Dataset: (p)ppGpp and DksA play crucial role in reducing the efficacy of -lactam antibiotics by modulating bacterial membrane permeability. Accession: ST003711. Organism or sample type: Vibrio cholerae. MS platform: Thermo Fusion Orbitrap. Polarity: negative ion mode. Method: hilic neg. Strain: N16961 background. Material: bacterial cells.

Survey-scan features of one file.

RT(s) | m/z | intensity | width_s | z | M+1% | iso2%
859 | 426.8006 | 5.8e3 | 33 | - | - | -
860 | 143.0712 | 4.5e4 | 103 | - | - | -
862 | 116.9723 | 5.4e4 | 21 | - | - | -
864 | 98.9667 | 5.1e4 | 151 | - | - | -
866 | 83.0249 | 4.1e4 | 25 | - | - | -
866 | 132.9818 | 9.8e3 | 552 | - | - | -
866 | 99.0086 | 9.5e3 | 338 | - | - | -
867 | 115.0399 | 4.6e4 | 14 | - | - | -
869 | 127.0011 | 3.7e4 | 88 | - | - | -
873 | 564.7900 | 1.2e4 | 120 | - | - | -
873 | 213.1497 | 7.3e3 | 138 | - | - | -
873 | 522.7795 | 6.2e3 | 21 | - | - | -
874 | 135.0310 | 5.0e3 | 9 | - | - | -
876 | 157.0869 | 3.7e4 | 39 | - | - | -
876 | 134.9444 | 6.6e3 | 42 | - | - | -
878 | 116.9723 | 5.1e4 | 19 | - | - | -
880 | 115.0399 | 4.5e4 | 14 | - | - | -
883 | 83.0249 | 4.1e4 | 47 | - | - | -
883 | 125.0606 | 5.4e3 | 21 | - | - | -
885 | 171.1026 | 3.8e4 | 80 | - | - | -
889 | 378.8647 | 5.2e3 | 247 | - | - | -
896 | 141.0920 | 5.8e3 | 138 | - | - | -
896 | 352.9193 | 5.1e3 | 84 | - | - | -
899 | 115.0399 | 4.6e4 | 23 | - | - | -
899 | 203.0231 | 8.8e3 | 369 | - | - | -
899 | 320.7469 | 5.6e3 | 14 | - | - | -
899 | 144.0453 | 5.4e3 | 40 | - | - | -
899 | 143.9784 | 5.1e3 | 40 | - | - | -
901 | 280.8876 | 7.4e3 | 46 | - | - | -
901 | 164.0352 | 5.7e3 | 123 | - | - | -
904 | 230.9235 | 8.1e3 | 75 | - | - | -
906 | 518.6985 | 5.2e3 | 68 | - | - | -
908 | 180.8400 | 6.8e3 | 81 | - | - | -
908 | 566.7695 | 5.3e3 | 151 | - | - | -
908 | 178.0621 | 5.1e3 | 100 | - | - | -
911 | 134.0471 | 4.1e4 | 51 | - | - | -
913 | 145.0869 | 1.3e4 | 713 | - | - | -
915 | 127.0011 | 3.4e4 | 31 | - | - | -
915 | 530.7926 | 5.0e3 | 14 | - | - | -
918 | 215.0099 | 8.2e3 | 14 | - | - | -
920 | 116.9723 | 5.9e4 | 66 | - | - | -
922 | 174.9924 | 3.6e4 | 582 | - | - | -
922 | 388.9129 | 7.1e3 | 79 | - | - | -
922 | 112.0402 | 6.9e3 | 36 | - | - | -
922 | 126.0307 | 5.0e3 | 51 | - | - | -
924 | 115.0399 | 4.4e4 | 21 | - | - | -
924 | 412.9574 | 7.9e3 | 299 | - | - | -
924 | 232.9756 | 5.8e3 | 50 | - | - | -
924 | 144.0746 | 5.5e3 | 159 | - | - | -
925 | 482.8441 | 8.9e3 | 54 | - | - | -
927 | 75.0086 | 5.3e4 | 79 | - | - | -
927 | 98.0246 | 4.1e4 | 21 | - | - | -
927 | 158.0821 | 5.5e3 | 42 | - | - | -
929 | 134.0471 | 3.7e4 | 29 | - | - | -
929 | 386.8649 | 1.1e4 | 377 | - | - | -
929 | 141.0556 | 6.5e3 | 131 | - | - | -
930 | 129.0556 | 4.5e4 | 66 | - | - | -
930 | 113.0355 | 1.2e4 | 421 | - | - | -
932 | 131.0348 | 8.2e3 | 78 | - | - | -
936 | 127.0011 | 3.5e4 | 33 | - | - | -
936 | 134.8945 | 3.3e4 | 195 | - | - | -
936 | 152.0464 | 7.3e3 | 175 | - | - | -
936 | 134.9444 | 6.2e3 | 18 | - | - | -
939 | 98.0246 | 2.9e4 | 7 | - | - | -
944 | 236.9713 | 5.7e3 | 70 | - | - | -
946 | 201.0255 | 5.0e4 | 657 | - | - | -
948 | 75.0086 | 4.8e4 | 19 | - | - | -
948 | 157.0869 | 4.1e4 | 163 | - | - | -
952 | 137.0243 | 8.0e3 | 349 | - | - | -
953 | 134.0471 | 4.0e4 | 16 | - | - | -
953 | 83.0249 | 3.6e4 | 24 | - | - | -
955 | 116.9723 | 4.9e4 | 14 | - | - | -
955 | 129.0556 | 4.3e4 | 17 | 1 | 15 | -
962 | 490.8574 | 1.2e4 | 529 | - | - | -
963 | 171.1026 | 3.8e4 | 21 | - | - | -
963 | 120.0382 | 2.1e4 | 179 | - | - | -
963 | 80.9166 | 5.9e3 | 174 | - | - | -
967 | 460.7972 | 6.6e3 | 14 | - | - | -
970 | 129.0555 | 4.3e4 | 9 | - | - | -
974 | 116.9723 | 5.1e4 | 26 | - | - | -
974 | 115.0399 | 4.8e4 | 56 | - | - | -
974 | 143.0712 | 4.5e4 | 56 | - | - | -
974 | 176.9810 | 5.1e3 | 188 | - | - | -
976 | 314.9803 | 1.0e4 | 382 | - | - | -
976 | 468.8679 | 5.5e3 | 61 | - | - | -
979 | 360.8227 | 1.2e4 | 258 | - | - | -
981 | 187.0098 | 5.8e3 | 242 | - | - | -
983 | 310.9345 | 2.4e4 | 596 | - | - | -
985 | 83.0249 | 3.6e4 | 35 | - | - | -
985 | 179.0381 | 2.3e4 | 375 | - | - | -
985 | 158.0902 | 5.6e3 | 105 | - | - | -
986 | 202.9874 | 1.2e4 | 471 | - | - | -
990 | 129.0556 | 4.4e4 | 16 | - | - | -
992 | 286.8901 | 2.2e4 | 589 | - | - | -
992 | 248.8688 | 5.4e3 | 21 | - | - | -
995 | 116.9723 | 4.8e4 | 18 | - | - | -
995 | 156.0665 | 6.7e3 | 84 | - | - | -
1002 | 134.0470 | 3.9e4 | 9 | - | - | -
1002 | 484.8418 | 7.5e3 | 25 | - | - | -
1002 | 121.0390 | 6.1e3 | 55 | - | - | -
1004 | 105.0192 | 3.3e4 | 281 | - | - | -
1004 | 172.1059 | 5.7e3 | 248 | - | - | -
1004 | 111.0086 | 5.1e3 | 88 | - | - | -
1008 | 129.0304 | 7.6e3 | 14 | - | - | -
1011 | 83.0249 | 3.4e4 | 70 | - | - | -
1013 | 116.9723 | 5.0e4 | 14 | - | - | -
1013 | 127.0011 | 3.1e4 | 11 | - | - | -
1013 | 218.0065 | 1.0e4 | 274 | - | - | -
1013 | 184.9943 | 5.9e3 | 93 | - | - | -
1015 | 115.0399 | 4.8e4 | 19 | - | - | -
1015 | 272.9697 | 6.1e3 | 116 | - | - | -
1020 | 387.2755 | 5.1e3 | 122 | - | - | -
1020 | 88.9878 | 5.0e3 | 14 | - | - | -
1022 | 143.0712 | 4.1e4 | 53 | - | - | -
1023 | 129.0556 | 5.0e4 | 39 | - | - | -
1023 | 115.0399 | 4.7e4 | 16 | - | - | -
1023 | 127.0011 | 3.6e4 | 39 | - | - | -
1023 | 117.0555 | 1.3e4 | 476 | - | - | -
1023 | 91.0035 | 1.3e4 | 609 | - | - | -
1025 | 103.0399 | 8.6e3 | 169 | - | - | -
1025 | 127.0399 | 6.8e3 | 37 | - | - | -
1025 | 648.7908 | 5.3e3 | 95 | - | - | -
1031 | 372.8127 | 5.2e3 | 148 | - | - | -
1032 | 194.9556 | 5.9e3 | 286 | - | - | -
1034 | 100.0038 | 1.1e4 | 408 | - | - | -
1036 | 98.0246 | 4.4e4 | 119 | - | - | -
1036 | 392.8803 | 2.7e4 | 683 | - | - | -
1038 | 129.0555 | 3.9e4 | 7 | - | - | -
1041 | 115.0399 | 4.7e4 | 23 | - | - | -
1043 | 176.9359 | 5.5e3 | 86 | - | - | -
1046 | 116.9723 | 4.6e4 | 7 | - | - | -
1046 | 148.0614 | 6.9e3 | 105 | - | - | -
1050 | 134.0471 | 4.0e4 | 48 | - | - | -
1050 | 143.0210 | 5.5e3 | 255 | - | - | -
1052 | 129.0556 | 4.3e4 | 14 | - | - | -
1052 | 291.0275 | 1.1e4 | 25 | - | - | -
1052 | 231.0063 | 6.2e3 | 39 | - | - | -
1053 | 98.9667 | 5.0e4 | 49 | - | - | -
1053 | 299.0026 | 6.8e3 | 63 | - | - | -
1055 | 362.9381 | 8.6e3 | 104 | - | - | -
1057 | 143.9784 | 5.3e3 | 155 | - | - | -
1059 | 72.9929 | 2.0e4 | 316 | - | - | -
1059 | 136.0402 | 8.3e3 | 173 | - | - | -
1060 | 129.0555 | 4.3e4 | 9 | - | - | -
1064 | 211.1340 | 5.0e3 | 53 | - | - | -
1066 | 202.0263 | 8.2e3 | 158 | - | - | -
1066 | 155.0712 | 7.2e3 | 101 | - | - | -
1066 | 534.8481 | 5.1e3 | 51 | - | - | -
1067 | 134.0471 | 3.9e4 | 46 | - | - | -
1067 | 670.8379 | 5.5e3 | 72 | - | - | -
1069 | 129.0556 | 4.9e4 | 28 | - | - | -
1069 | 127.0011 | 3.5e4 | 42 | - | - | -
1069 | 140.0352 | 5.8e3 | 71 | - | - | -
1071 | 115.0399 | 4.9e4 | 37 | - | - | -
1071 | 662.7672 | 5.7e3 | 56 | - | - | -
1073 | 169.0869 | 7.0e3 | 207 | - | - | -
1075 | 108.9018 | 6.0e4 | 218 | - | - | -
1075 | 98.0246 | 3.8e4 | 16 | - | - | -
1075 | 290.9358 | 5.2e3 | 148 | - | - | -
1078 | 102.0195 | 1.3e4 | 494 | - | - | -
1080 | 159.1025 | 1.0e4 | 318 | - | - | -
1082 | 117.0192 | 1.9e4 | 384 | - | - | -
1082 | 158.0821 | 5.8e3 | 173 | - | - | -
1083 | 157.0869 | 3.6e4 | 26 | 1 | 14 | -
1083 | 176.9810 | 5.9e3 | 93 | - | - | -
1083 | 132.0301 | 5.3e3 | 220 | - | - | -
1085 | 85.0042 | 1.1e4 | 199 | - | - | -
1087 | 324.9821 | 5.3e3 | 62 | - | - | -
1089 | 116.9723 | 5.1e4 | 10 | - | - | -
1089 | 134.9444 | 7.7e3 | 227 | - | - | -
1089 | 136.9910 | 7.7e3 | 178 | - | - | -
1089 | 524.7716 | 6.5e3 | 72 | - | - | -
1089 | 221.0667 | 5.5e3 | 215 | - | - | -
1089 | 418.7240 | 5.3e3 | 39 | - | - | -
1092 | 87.0198 | 6.5e3 | 157 | - | - | -
1094 | 123.0279 | 6.2e3 | 118 | - | - | -
1096 | 98.0246 | 4.5e4 | 42 | - | - | -
1096 | 185.0819 | 7.9e3 | 234 | - | - | -
1097 | 192.9586 | 1.5e4 | 396 | - | - | -
1099 | 408.9116 | 1.5e4 | 428 | - | - | -
1101 | 113.0242 | 1.1e4 | 740 | - | - | -
1103 | 98.9667 | 5.1e4 | 37 | - | - | -
1104 | 330.8981 | 6.1e3 | 166 | - | - | -
1108 | 116.9723 | 5.3e4 | 32 | - | - | -
1108 | 127.0763 | 6.4e3 | 25 | - | - | -
1110 | 171.1026 | 4.2e4 | 192 | - | - | -
1110 | 127.0011 | 3.1e4 | 16 | - | - | -
1110 | 234.9759 | 1.4e4 | 699 | - | - | -
1118 | 127.0011 | 3.1e4 | 16 | - | - | -
1118 | 295.2029 | 5.7e3 | 62 | - | - | -
1120 | 566.7697 | 5.7e3 | 134 | - | - | -
1120 | 164.0208 | 5.3e3 | 35 | - | - | -
1120 | 468.8679 | 5.0e3 | 87 | - | - | -
1122 | 143.0712 | 4.3e4 | 78 | - | - | -
1122 | 232.9792 | 7.4e3 | 122 | - | - | -
1122 | 180.0877 | 6.2e3 | 446 | - | - | -
1122 | 215.0328 | 5.4e3 | 78 | - | - | -
1124 | 157.0869 | 3.7e4 | 12 | - | - | -
1126 | 134.8945 | 3.3e4 | 37 | - | - | -
1127 | 129.0556 | 4.8e4 | 50 | - | - | -
1127 | 83.0249 | 3.1e4 | 35 | - | - | -
1127 | 116.0351 | 1.6e4 | 529 | - | - | -
1127 | 85.0293 | 5.6e3 | 742 | - | - | -
1131 | 74.0246 | 1.1e4 | 740 | - | - | -
1131 | 352.9451 | 9.6e3 | 299 | - | - | -
1133 | 157.0869 | 4.2e4 | 89 | - | - | -
1133 | 87.0086 | 1.9e4 | 533 | - | - | -
1133 | 124.0402 | 1.3e4 | 493 | - | - | -
1133 | 171.0661 | 7.4e3 | 37 | - | - | -
1133 | 112.0515 | 5.4e3 | 63 | - | - | -
1135 | 185.1183 | 1.7e4 | 758 | - | - | -
1135 | 173.1182 | 6.3e3 | 392 | - | - | -
1135 | 238.8011 | 5.2e3 | 67 | - | - | -
1136 | 116.9723 | 4.5e4 | 18 | - | - | -
1136 | 114.0195 | 1.8e4 | 463 | - | - | -
1136 | 288.8875 | 1.1e4 | 559 | - | - | -
1136 | 88.0038 | 7.6e3 | 345 | - | - | -
1138 | 115.0399 | 5.1e4 | 67 | - | - | -
1138 | 112.9991 | 6.1e3 | 357 | - | - | -
1140 | 134.0471 | 4.2e4 | 51 | - | - | -
1140 | 134.8945 | 3.5e4 | 16 | - | - | -
1140 | 254.9680 | 2.0e4 | 758 | - | - | -
1142 | 108.9018 | 5.9e4 | 41 | - | - | -
1142 | 103.0035 | 7.3e3 | 164 | - | - | -
1143 | 199.1340 | 1.1e4 | 376 | - | - | -
1143 | 223.0200 | 5.6e3 | 26 | - | - | -
1147 | 158.9117 | 2.6e4 | 72 | - | - | -
1147 | 173.9574 | 5.0e3 | 16 | - | - | -
1149 | 131.0712 | 1.4e4 | 690 | - | - | -
1149 | 130.0508 | 6.4e3 | 140 | - | - | -
1149 | 183.1026 | 5.6e3 | 226 | - | - | -
1150 | 129.0556 | 4.3e4 | 69 | - | - | -
1150 | 98.0246 | 4.2e4 | 37 | - | - | -
1150 | 134.8945 | 3.4e4 | 7 | - | - | -
1150 | 140.9860 | 1.0e4 | 270 | - | - | -
1152 | 116.9723 | 4.6e4 | 12 | - | - | -
1152 | 530.8500 | 6.0e3 | 30 | - | - | -
1152 | 622.7496 | 5.1e3 | 21 | - | - | -
1152 | 664.7648 | 5.0e3 | 28 | - | - | -
1154 | 338.8935 | 7.3e3 | 85 | - | - | -
1156 | 270.2077 | 5.3e3 | 11 | - | - | -
1157 | 143.0712 | 4.4e4 | 34 | - | - | -
1157 | 277.1447 | 5.2e3 | 16 | - | - | -
1157 | 242.9136 | 5.2e3 | 11 | - | - | -
1159 | 134.8945 | 3.9e4 | 11 | - | - | -
1159 | 98.0246 | 3.4e4 | 21 | - | - | -
1159 | 169.8771 | 1.8e4 | 187 | - | - | -
1161 | 264.9609 | 1.4e4 | 470 | - | - | -
1161 | 180.8400 | 9.2e3 | 83 | - | - | -
1161 | 295.2281 | 6.0e3 | 14 | - | - | -
1161 | 208.9943 | 5.3e3 | 42 | - | - | -
1163 | 265.1481 | 4.7e4 | 14 | 1 | 20 | -
1163 | 134.0471 | 3.9e4 | 23 | - | - | -
1163 | 353.2005 | 9.1e3 | 7 | - | - | -
1163 | 240.9164 | 9.0e3 | 198 | - | - | -
1163 | 171.8742 | 8.3e3 | 64 | - | - | -
1163 | 157.0518 | 7.6e3 | 25 | - | - | -
1165 | 158.9117 | 3.2e4 | 32 | - | - | -
1165 | 160.9113 | 2.9e4 | 71 | - | - | -
1165 | 167.8775 | 2.1e4 | 175 | - | - | -
1165 | 309.1746 | 1.5e4 | 11 | - | - | -
1165 | 421.2270 | 7.4e3 | 12 | - | - | -
1165 | 395.1301 | 7.3e3 | 7 | - | - | -
1165 | 155.0461 | 6.2e3 | 34 | - | - | -
1165 | 385.1015 | 6.2e3 | 9 | - | - | -
1166 | 293.1796 | 2.8e4 | 9 | - | - | -
1166 | 297.2437 | 1.6e4 | 23 | - | - | -
1166 | 409.1460 | 1.5e4 | 11 | - | - | -
1166 | 168.9805 | 9.9e3 | 159 | - | - | -
1166 | 242.2208 | 8.0e3 | 12 | - | - | -
1166 | 153.0304 | 7.4e3 | 37 | - | - | -
1168 | 423.1616 | 1.5e4 | 9 | - | - | -
1168 | 137.0355 | 1.4e4 | 102 | - | - | -
1168 | 267.2331 | 1.4e4 | 11 | - | - | -
1168 | 271.2281 | 9.8e3 | 18 | - | - | -
1168 | 202.9604 | 8.0e3 | 53 | - | - | -
1168 | 119.0249 | 7.7e3 | 46 | - | - | -
1168 | 152.0464 | 7.0e3 | 44 | - | - | -
1170 | 269.2488 | 4.1e4 | 11 | 1 | 20 | -
1170 | 220.9710 | 3.6e4 | 412 | - | - | -
1170 | 269.2124 | 2.4e4 | 738 | 1 | 21 | -
1170 | 84.0089 | 2.0e4 | 338 | - | - | -
1170 | 222.9681 | 1.7e4 | 161 | - | - | -
1170 | 92.0252 | 1.3e4 | 58 | - | - | -
1170 | 95.0249 | 1.3e4 | 57 | - | - | -
1170 | 299.2593 | 1.2e4 | 11 | - | - | -
1170 | 321.2106 | 6.2e3 | 9 | - | - | -
1170 | 171.0673 | 6.1e3 | 12 | - | - | -
1170 | 151.0511 | 5.7e3 | 184 | - | - | -
1170 | 141.0304 | 5.6e3 | 115 | - | - | -
1170 | 138.0307 | 5.4e3 | 48 | - | - | -
1172 | 83.0249 | 5.8e4 | 44 | - | - | -
1172 | 109.0406 | 3.8e4 | 48 | - | - | -
1172 | 167.9832 | 1.5e4 | 401 | - | - | -
1172 | 86.0246 | 9.2e3 | 37 | - | - | -
1172 | 82.0296 | 7.7e3 | 25 | - | - | -
1172 | 99.0198 | 6.9e3 | 39 | - | - | -
1172 | 72.0089 | 6.3e3 | 37 | - | - | -
1172 | 139.0511 | 5.9e3 | 51 | - | - | -
1172 | 112.0038 | 5.3e3 | 74 | - | - | -
1173 | 234.1501 | 3.3e4 | 9 | - | - | -
1173 | 352.2131 | 2.7e4 | 14 | 1 | 33 | -
1173 | 328.1687 | 2.2e4 | 14 | - | - | -
1173 | 97.0406 | 1.5e4 | 35 | - | - | -
1173 | 337.3115 | 1.3e4 | 11 | - | - | -
1173 | 122.0358 | 1.1e4 | 35 | - | - | -
1173 | 235.1215 | 8.1e3 | 11 | - | - | -
1173 | 330.1658 | 6.6e3 | 12 | - | - | -
1173 | 164.0464 | 6.1e3 | 20 | - | - | -
1173 | 622.7498 | 5.6e3 | 11 | - | - | -
1173 | 534.8481 | 5.3e3 | 94 | - | - | -
1173 | 558.8924 | 5.2e3 | 125 | - | - | -
1173 | 297.2801 | 5.0e3 | 7 | - | - | -
1175 | 91.0300 | 2.6e4 | 46 | - | - | -
1175 | 224.1657 | 2.4e4 | 69 | - | - | -
1175 | 118.0409 | 1.2e4 | 48 | - | - | -
1175 | 311.2959 | 1.2e4 | 12 | - | - | -
1175 | 107.0249 | 1.0e4 | 28 | - | - | -
1175 | 171.0676 | 9.2e3 | 12 | - | - | -
1175 | 124.0514 | 8.8e3 | 20 | - | - | -
1175 | 121.0405 | 7.8e3 | 32 | - | - | -
1175 | 123.0562 | 7.2e3 | 78 | - | - | -
1175 | 460.9153 | 6.3e3 | 108 | - | - | -
1175 | 309.2802 | 5.9e3 | 9 | - | - | -
1175 | 132.9000 | 5.2e3 | 78 | - | - | -
1175 | 292.1920 | 5.1e3 | 18 | - | - | -
1177 | 136.0515 | 1.3e4 | 37 | - | - | -
1177 | 228.0045 | 1.2e4 | 184 | - | - | -
1177 | 172.0628 | 1.0e4 | 35 | - | - | -
1177 | 148.0259 | 8.8e3 | 37 | - | - | -
1177 | 130.0409 | 8.6e3 | 32 | - | - | -
1177 | 148.0515 | 8.4e3 | 34 | - | - | -
1177 | 221.1548 | 8.2e3 | 21 | - | - | -
1177 | 114.9361 | 6.0e3 | 32 | - | - | -
1177 | 142.0409 | 5.8e3 | 7 | - | - | -
1177 | 144.0566 | 5.7e3 | 25 | - | - | -
1177 | 169.0618 | 5.6e3 | 46 | - | - | -
1177 | 666.0601 | 5.3e3 | 9 | - | - | -
1177 | 139.0148 | 5.2e3 | 48 | - | - | -
1179 | 116.9284 | 3.1e4 | 28 | - | - | -
1179 | 467.2442 | 1.8e4 | 11 | - | - | -
1179 | 132.0566 | 1.1e4 | 21 | - | - | -
1179 | 157.0519 | 1.1e4 | 27 | - | - | -
1179 | 108.0201 | 8.0e3 | 43 | - | - | -
1179 | 194.9059 | 8.0e3 | 43 | - | - | -
1179 | 178.0621 | 6.2e3 | 41 | - | - | -
1179 | 215.0328 | 5.8e3 | 25 | - | - | -
1180 | 106.0409 | 4.3e4 | 37 | - | - | -
1180 | 414.3591 | 1.2e4 | 9 | - | - | -
1180 | 134.0358 | 1.1e4 | 27 | - | - | -
1180 | 348.9255 | 1.0e4 | 9 | - | - | -
1180 | 120.0565 | 8.8e3 | 37 | - | - | -
1180 | 164.0208 | 7.8e3 | 27 | - | - | -
1180 | 420.9651 | 6.9e3 | 27 | - | - | -
1182 | 406.9495 | 1.3e4 | 12 | - | - | -
1182 | 382.8865 | 1.2e4 | 11 | - | - | -
1182 | 380.8894 | 1.1e4 | 21 | - | - | -
1182 | 125.9001 | 8.6e3 | 60 | - | - | -
1182 | 436.8706 | 8.3e3 | 55 | - | - | -
1182 | 212.9893 | 8.3e3 | 113 | - | - | -
1182 | 125.8989 | 8.0e3 | 27 | - | - | -
1182 | 414.8505 | 7.0e3 | 35 | - | - | -
1182 | 374.9856 | 5.9e3 | 11 | - | - | -
1182 | 105.0456 | 5.8e3 | 30 | - | - | -
1182 | 394.9050 | 5.4e3 | 9 | - | - | -
1182 | 94.0296 | 5.3e3 | 104 | - | - | -
1182 | 416.8478 | 5.1e3 | 16 | - | - | -
1182 | 440.9106 | 5.1e3 | 12 | - | - | -
1184 | 156.0012 | 1.3e4 | 35 | - | - | -
1184 | 408.9466 | 9.1e3 | 12 | - | - | -
1184 | 409.3114 | 7.4e3 | 18 | - | - | -
1184 | 530.7925 | 6.0e3 | 46 | - | - | -
1184 | 344.9313 | 5.6e3 | 12 | - | - | -
1186 | 115.0763 | 3.5e4 | 48 | - | - | -
1186 | 272.8562 | 2.1e4 | 120 | - | - | -
1186 | 123.9019 | 2.1e4 | 30 | - | - | -
1186 | 459.3271 | 1.9e4 | 14 | 1 | 38 | -
1186 | 244.9612 | 9.4e3 | 157 | - | - | -
1186 | 404.9524 | 6.3e3 | 82 | - | - | -
1188 | 121.0293 | 5.9e4 | 11 | - | - | -
1188 | 468.7923 | 7.5e3 | 94 | - | - | -
1188 | 154.9473 | 7.3e3 | 92 | - | - | -
1188 | 171.0673 | 7.1e3 | 12 | - | - | -
1188 | 280.9380 | 5.3e3 | 62 | - | - | -
1188 | 96.9599 | 5.1e3 | 21 | - | - | -
1189 | 368.8358 | 3.0e4 | 736 | - | - | -
1189 | 519.3484 | 8.4e3 | 16 | - | - | -
1189 | 144.0664 | 5.4e3 | 11 | - | - | -
1191 | 466.8128 | 1.6e4 | 74 | - | - | -
1191 | 196.9943 | 1.4e4 | 74 | - | - | -
1191 | 408.8284 | 1.1e4 | 71 | - | - | -
1193 | 296.8824 | 2.1e4 | 80 | - | - | -
1193 | 448.8468 | 7.6e3 | 60 | - | - | -
1193 | 354.8411 | 5.5e3 | 67 | - | - | -
1195 | 270.8588 | 4.3e4 | 761 | - | - | -
1195 | 157.1233 | 3.7e4 | 51 | - | - | -
1195 | 350.8697 | 1.6e4 | 103 | - | - | -
1195 | 135.8946 | 1.2e4 | 90 | - | - | -
1195 | 622.7497 | 5.5e3 | 34 | - | - | -
1195 | 604.7827 | 5.5e3 | 34 | - | - | -
